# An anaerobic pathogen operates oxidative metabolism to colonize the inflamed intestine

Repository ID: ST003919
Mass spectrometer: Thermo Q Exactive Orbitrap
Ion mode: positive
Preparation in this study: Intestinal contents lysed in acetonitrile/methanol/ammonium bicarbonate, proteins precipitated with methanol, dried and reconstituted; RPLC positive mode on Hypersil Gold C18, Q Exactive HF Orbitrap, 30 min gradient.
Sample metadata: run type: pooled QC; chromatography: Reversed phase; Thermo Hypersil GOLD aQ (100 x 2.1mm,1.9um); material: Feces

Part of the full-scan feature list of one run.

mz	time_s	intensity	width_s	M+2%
511.2544	635	3.9e5	8	-
271.0601	637	1.9e6	5	-
489.9407	637	4.7e5	4	-
733.9053	637	3.6e5	4	-
611.2668	638	9.4e5	5	-
532.2942	638	8.6e5	5	-
545.3190	638	4.6e5	5	-
260.1493	639	1.4e6	5	-
288.1806	639	8.7e5	5	-
134.0812	639	4.6e5	48	-
596.1611	640	3.8e5	7	-
987.4835	641	5.5e5	5	-
658.6581	641	5.1e5	5	-
87.0809	641	4.2e5	8	-
475.1236	642	3.3e5	4	-
349.1791	643	1.5e6	5	3
255.0652	643	7.7e5	4	-
219.1163	643	5.4e5	5	-
371.1611	643	4.5e5	5	-
394.2371	643	4.4e5	5	-
486.3215	644	6.4e5	4	-
80.0498	644	4.0e5	30	-
83.0609	645	9.5e5	12	-
134.0812	645	4.5e5	6	-
724.3734	648	2.6e6	4	-
118.0862	648	2.2e6	14	-
724.1227	648	1.6e6	4	-
965.1612	648	1.5e6	4	-
74.0964	648	1.2e6	16	-
740.9056	648	8.8e5	4	-
740.6548	648	8.8e5	4	-
740.4044	648	5.9e5	4	-
325.1506	648	9.3e5	5	-
664.8278	648	8.7e5	3	-
443.2177	648	7.1e5	5	-
205.0709	648	4.6e5	3	-
411.1915	648	3.4e5	4	-
651.3602	651	1.2e6	11	10
273.1809	651	4.9e5	4	-
695.3784	653	8.0e5	5	17
448.1716	653	5.6e5	5	-
87.0809	654	4.5e5	15	-
381.1807	654	4.1e5	6	-
260.1494	656	8.6e5	6	-
225.1122	656	4.9e5	6	-
288.1805	656	4.6e5	6	-
810.3803	656	4.4e5	6	-
265.1047	656	3.8e5	6	-
207.1017	656	3.6e5	6	-
362.2536	657	4.3e5	9	-
727.8861	660	4.8e5	4	-
118.0862	660	2.1e6	4	-
613.2826	660	1.1e6	4	11
623.8273	660	4.4e5	4	-
319.1653	662	1.2e6	5	-
835.4519	662	3.9e5	6	-
83.0608	663	1.3e6	5	-
118.0862	664	2.3e6	21	-
300.1231	664	1.5e6	7	-
74.0964	664	1.5e6	26	-
106.0863	664	6.5e5	213	-
218.2115	664	6.3e5	7	-
134.0812	664	5.2e5	66	-
256.0990	664	4.3e5	4	-
293.0210	664	3.5e5	5	-
354.1909	664	3.5e5	5	-
87.0808	665	5.0e5	9	-
392.1915	665	4.1e5	6	-
664.8277	665	3.6e5	4	-
549.3207	667	9.3e5	6	-
262.1650	667	8.4e5	6	-
514.2833	667	4.0e5	9	-
496.2729	667	3.6e5	6	-
441.2021	668	2.0e6	6	-
520.2770	668	4.0e5	6	-
531.3100	670	2.5e6	6	-
616.2223	670	1.6e6	6	-
594.2405	670	1.0e6	6	-
317.1496	670	7.5e5	4	-
489.3073	671	1.0e6	10	-
302.1388	671	5.1e5	6	-
433.1737	671	4.3e5	6	-
260.1494	673	1.0e6	4	-
216.1596	673	6.2e5	6	-
198.1490	673	5.8e5	6	-
261.2173	673	3.9e5	4	-
288.1806	674	6.1e5	6	-
349.2585	676	9.6e5	6	-
434.1811	676	8.8e5	6	-
371.2406	676	3.9e5	5	-
394.3164	676	3.8e5	5	-
613.2829	677	1.1e6	5	-
287.0550	677	1.0e6	6	-
425.5800	677	6.7e5	5	-
664.8279	682	1.5e6	4	-
991.9567	682	1.1e6	4	-
533.3259	682	9.2e5	6	-
487.2223	682	6.2e5	6	-
363.2378	682	4.7e5	4	-
975.5161	682	3.4e5	4	-
643.2934	683	7.9e5	6	-
486.3219	683	4.8e5	6	-
341.1709	683	4.2e5	6	-
118.0862	685	2.3e6	7	-
740.4300	685	1.2e6	5	-
463.1839	686	2.3e6	6	-
486.2601	686	1.2e6	6	-
83.0609	686	1.0e6	17	-
125.9863	686	4.0e5	66	-
319.1652	689	1.0e6	5	-
307.0577	689	5.6e5	5	-
611.2671	690	6.9e5	5	-
656.8303	690	3.4e5	5	-
468.3072	692	4.6e5	5	-
349.2585	695	2.0e6	6	-
516.2994	696	8.2e5	7	-
650.3902	696	7.3e5	6	-
544.3001	696	4.1e5	5	-
624.2732	696	3.4e5	8	-
618.2378	698	2.9e6	9	13
596.2560	698	2.3e6	8	11
927.9331	698	1.5e6	6	-
919.4199	698	1.5e6	6	-
944.9595	698	1.4e6	6	-
74.0965	698	1.2e6	14	-
462.2669	698	8.3e5	8	-
153.3175	698	7.4e5	8	-
70.0324	698	5.8e5	6	-
515.3154	698	5.5e5	6	-
632.7856	698	5.0e5	8	-
936.4477	698	4.8e5	6	-
635.2646	698	4.6e5	9	-
651.2293	698	3.6e5	9	-
480.2778	699	2.1e6	8	-
403.1023	699	1.3e6	5	-
83.0609	699	1.2e6	35	-
825.5080	699	8.1e5	6	-
81.5211	699	6.2e5	15	-
234.2064	699	5.0e5	6	-
627.7378	701	1.3e6	5	-
627.3368	701	1.3e6	5	-
627.5374	701	1.2e6	5	-
523.1159	701	1.1e6	5	-
247.1329	701	3.4e5	6	-
118.0862	702	2.1e6	11	-
992.4152	702	3.6e5	5	-
309.0870	705	1.6e6	5	-
599.3194	705	4.8e5	4	-
599.1189	705	3.8e5	4	-
531.3102	705	3.5e5	7	-
362.2172	708	7.2e5	5	-
585.3973	708	7.0e5	5	-
232.0969	708	5.9e5	5	-
945.5054	711	5.9e5	6	-
591.3179	712	1.1e6	7	-
364.2692	712	5.2e5	4	-
406.2951	714	2.6e6	6	-
118.0861	714	2.3e6	6	-
74.0964	714	1.7e6	26	-
538.2810	714	1.2e6	6	6
498.2883	714	1.1e6	7	-
85.0846	714	7.9e5	67	-
336.2378	714	5.8e5	4	-
319.2115	714	5.0e5	6	-
462.2674	714	3.7e5	6	-
507.2736	715	8.8e5	6	-
529.2943	720	2.0e6	5	-
247.0813	720	5.9e5	4	-
512.2678	720	5.3e5	5	-
685.8328	720	4.3e5	7	-
777.4194	720	4.1e5	4	-
777.1680	720	3.8e5	4	-
636.0620	722	1.8e6	4	-
635.8113	722	1.2e6	4	-
847.4123	722	7.8e5	4	-
466.7841	722	5.1e5	6	-
831.4215	722	3.5e5	4	-
467.2861	724	1.2e6	3	-
591.3176	725	2.0e6	6	-
118.0861	728	2.6e6	16	-
462.2670	728	1.7e6	6	-
536.3244	728	1.5e6	7	-
561.3565	728	8.1e5	7	-
133.3286	728	7.9e5	7	-
554.2460	728	7.8e5	6	-
575.3361	728	7.7e5	4	-
305.2322	728	7.2e5	6	-
133.3318	728	4.4e5	7	-
497.3046	728	4.1e5	6	-
515.3156	728	3.7e5	9	-
519.2992	728	3.6e5	7	-
83.0609	729	1.3e6	23	-
529.2949	732	4.0e5	6	-
363.1947	734	1.8e6	5	-
233.1319	734	5.1e5	4	-
897.5315	734	5.0e5	4	-
118.0862	734	2.3e6	18	-
336.2532	737	8.5e5	4	-
685.8328	737	4.6e5	5	-
379.1234	737	3.5e5	5	-
496.3036	738	5.7e5	5	-
325.1547	738	5.2e5	5	-
532.2941	741	1.9e6	5	-
549.3206	741	1.0e6	5	-
492.2342	741	6.2e5	7	-
363.1948	743	1.2e6	6	-
200.1647	743	5.1e5	13	-
233.1320	743	3.6e5	7	-
805.3828	746	1.7e6	4	-
804.7145	746	1.5e6	4	-
496.2731	747	9.2e5	6	-
478.2627	747	4.6e5	4	-
536.2657	749	1.1e6	6	-
859.4130	749	6.8e5	6	-
118.0862	750	2.2e6	8	-
706.8385	750	3.7e5	6	-
273.0758	751	1.8e6	6	-
529.2945	751	4.5e5	6	-
489.3071	753	2.6e6	6	-
644.7288	753	6.4e5	5	-
363.1947	753	5.7e5	5	-
966.0881	755	1.0e6	5	-
412.2365	755	4.5e5	6	-
442.3165	756	1.7e6	4	-
517.3311	756	1.1e6	6	-
464.2835	756	3.4e5	4	-
530.2785	758	3.7e5	4	-
514.2838	759	1.9e6	5	-
496.2729	759	1.9e6	5	-
547.3051	759	1.6e6	4	-
512.2681	759	6.6e5	6	-
392.2181	759	6.5e5	4	10
529.2947	759	3.5e5	8	-
437.2761	759	3.4e5	4	-
345.1810	761	4.6e5	9	-
230.1752	764	6.7e5	6	-
212.1646	764	4.5e5	6	-
275.2330	764	4.2e5	6	-
450.2964	765	6.3e5	6	-
514.2837	768	5.2e5	4	-
109.1011	770	7.4e5	6	-
344.2795	771	2.0e6	6	-
191.1279	771	4.9e5	14	-
118.0862	773	2.4e6	23	-
630.2977	774	8.8e5	6	-
486.3217	774	6.5e5	8	-
216.1960	777	1.4e6	5	-
517.3311	777	8.6e5	5	16
274.2013	777	5.8e5	6	-
482.2935	777	4.4e5	5	-
229.1436	777	3.3e5	6	-
959.5214	780	1.0e6	6	-
83.0609	780	9.5e5	9	-
546.3099	782	1.8e6	4	-
563.3364	782	1.7e6	4	-
118.0862	783	2.5e6	24	-
390.2850	783	6.1e5	6	-
345.2272	783	4.0e5	4	-
102.1279	783	3.6e5	11	-
514.2835	785	1.4e6	6	6
536.2654	785	9.1e5	8	-
301.0707	785	4.2e5	6	-
193.1589	785	3.6e5	14	-
494.2571	786	8.8e5	5	-
407.2793	786	4.5e5	6	-
389.2686	786	4.4e5	6	-
87.0809	789	6.7e5	10	-
81.5211	789	5.1e5	118	-
510.3274	789	4.6e5	15	-
464.2832	791	2.0e6	6	-
500.3045	791	1.7e6	6	-
482.2941	791	1.4e6	6	-
452.3121	791	9.8e5	7	-
506.3480	792	8.5e5	7	-
521.3478	792	5.3e5	7	-
331.2479	792	3.9e5	10	-
191.1642	794	1.3e6	7	-
1048.6173	795	2.8e6	4	-
462.2671	795	2.3e6	4	-
536.3248	795	1.7e6	4	-
561.3567	795	1.6e6	4	-
133.3286	795	9.2e5	4	-
87.0808	795	7.8e5	9	-
80.0498	795	7.0e5	147	-
554.2458	795	5.4e5	7	-
585.2919	795	4.5e5	7	-
133.3318	795	4.5e5	7	-
520.3647	795	4.2e5	4	-
73.0648	795	4.1e5	188	-
208.1908	795	3.4e5	6	-
460.2910	797	3.8e5	7	-
644.3133	798	5.8e5	4	-
400.2692	798	5.6e5	4	-
424.3055	803	4.2e5	6	-
118.0862	804	2.6e6	12	-
311.2215	804	2.3e6	4	-
329.2321	804	1.1e6	4	-
293.2110	804	1.0e6	4	-
519.3320	806	3.4e5	6	-
529.2944	807	6.1e5	6	-
438.2849	807	4.9e5	7	-
957.5051	807	4.5e5	4	17
346.2587	808	3.9e5	19	-
374.2900	810	4.3e5	16	-
500.2490	813	2.3e6	6	5
482.2935	813	2.2e6	4	-
205.1435	813	1.4e6	6	-
464.2833	813	9.0e5	4	-
222.1700	813	6.9e5	6	-
87.0445	813	6.4e5	6	-
487.3421	815	8.1e5	4	-
426.3213	816	2.4e6	7	-
350.2901	816	1.9e6	5	-
355.2632	816	1.9e6	4	-
279.2319	816	1.7e6	5	-
83.0609	816	1.7e6	47	-
957.5051	816	9.9e5	5	-
391.2842	816	8.8e5	7	-
87.0809	816	6.6e5	10	-
511.2339	816	4.9e5	4	-
413.2662	817	1.0e6	5	-
562.3047	817	6.0e5	5	-
106.0863	817	5.1e5	15	-
214.1802	819	1.3e6	10	-
548.3253	820	6.1e5	9	-
259.2381	820	6.0e5	10	-
515.3152	822	1.9e6	9	-
480.2779	822	7.2e5	6	-
402.2852	822	5.1e5	5	-
344.2795	822	3.9e5	6	-
246.2428	825	1.1e6	6	-
498.2884	825	5.0e5	6	-
193.1588	828	1.3e6	6	-
259.0965	829	8.4e5	5	-
564.3201	829	6.9e5	5	-
320.2431	829	6.3e5	5	-
249.1849	829	5.1e5	8	-
303.2165	829	4.9e5	6	-
267.1954	829	4.8e5	11	-
405.2634	829	3.4e5	8	-
376.3056	831	1.9e6	9	-
87.0808	831	6.7e5	15	-
295.2268	831	6.6e5	9	-
195.1380	831	4.3e5	9	-
511.3031	832	7.1e5	6	-
506.3478	832	7.0e5	5	-
550.3409	832	6.2e5	8	-
489.3212	832	5.1e5	6	-
426.3213	834	1.9e6	6	-
262.2377	834	1.6e6	5	-
520.3635	834	8.4e5	6	-
503.3366	834	6.2e5	6	-
839.5642	835	2.7e6	5	-
431.2769	835	2.7e6	5	-
353.2298	835	1.0e6	11	-
285.6643	835	4.8e5	6	-
442.2798	835	4.1e5	6	-
226.1802	835	3.9e5	6	-
269.0808	837	1.2e6	6	-
480.2779	837	9.9e5	6	-
102.1278	838	3.4e5	52	-
354.1910	840	4.8e5	9	-
309.1332	840	4.0e5	8	-
305.1746	841	3.8e5	8	-
506.3477	843	4.2e5	6	-
181.1224	843	3.9e5	6	-
391.2840	845	5.8e5	6	-
355.2630	845	3.9e5	6	-
395.2904	845	3.7e5	8	-
299.0914	846	8.9e5	8	-
242.2842	846	6.7e5	6	-
482.2934	848	1.3e6	8	-
326.2325	848	1.1e6	5	-
522.2862	848	9.4e5	5	-
371.2904	848	8.2e5	5	-
464.2828	848	7.9e5	5	-
412.3056	848	7.6e5	9	-
85.0846	848	5.7e5	17	-
544.2680	848	3.7e5	6	-
389.2685	852	2.0e6	6	-
394.2258	852	1.4e6	6	-
353.2474	852	1.2e6	5	-
80.0499	852	7.4e5	8	-
452.3370	854	1.9e6	8	-
371.2580	854	7.3e5	6	-
464.2833	854	7.0e5	6	-
500.3042	854	6.3e5	9	-
837.5485	855	1.9e6	5	-
429.2611	855	1.4e6	6	-
80.0498	855	7.2e5	11	-
422.2900	855	6.9e5	6	-
515.3152	855	6.1e5	5	-
118.0862	857	2.8e6	38	-
355.2630	857	1.9e6	5	-
83.0609	857	1.6e6	40	-
305.1747	857	1.2e6	6	-
87.0808	857	7.1e5	22	-
285.6643	857	6.4e5	5	-
134.0812	857	5.6e5	748	-
81.5211	857	5.1e5	23	-
